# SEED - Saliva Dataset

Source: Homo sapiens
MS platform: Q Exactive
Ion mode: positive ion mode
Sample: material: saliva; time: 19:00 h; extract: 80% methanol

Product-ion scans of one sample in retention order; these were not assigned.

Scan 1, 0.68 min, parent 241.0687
[241.0661]=36
[223.1443]=96
[223.1074]=100
[223.0733]=33
[181.0477]=62
[84.9598]=27
[70.0654]=25

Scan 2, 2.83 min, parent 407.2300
[407.2257]=100
[326.1060]=13
[212.2177]=6
[175.9390]=5
[136.0758]=13
[70.0655]=12

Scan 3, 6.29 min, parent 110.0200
[97.0095]=6
[96.0093]=11
[90.9477]=3
[88.0042]=9
[87.0041]=100
[86.0065]=2
[81.0336]=16
[77.9989]=10
[72.9373]=4
[55.0547]=2

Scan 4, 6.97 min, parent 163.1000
[163.0980]=32
[154.9905]=4
[131.9742]=46
[123.0799]=5
[113.9637]=100
[105.0335]=6
[90.9477]=12
[89.9399]=3
[72.9374]=35
[71.9297]=3

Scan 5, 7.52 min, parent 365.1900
[319.1562]=73
[301.1455]=100
[299.1296]=19
[283.1365]=7
[281.1199]=33
[279.1046]=9
[265.0036]=5
[66.0454]=4

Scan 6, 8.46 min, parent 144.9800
[144.9822]=5
[122.9695]=1
[121.9661]=100
[103.9555]=11
[62.9294]=18

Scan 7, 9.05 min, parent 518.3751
[473.3201]=43
[417.2554]=59
[368.9327]=7
[362.1954]=7
[361.1924]=100
[305.1310]=39
[249.0690]=7
[119.0524]=5
[82.0873]=6

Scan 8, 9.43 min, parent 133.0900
[123.9645]=36
[117.9596]=19
[98.0075]=27
[89.0597]=100
[89.0021]=22
[64.9277]=41

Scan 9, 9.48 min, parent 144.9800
[144.9821]=6
[122.9695]=1
[121.9661]=100
[103.9555]=11
[62.9294]=16
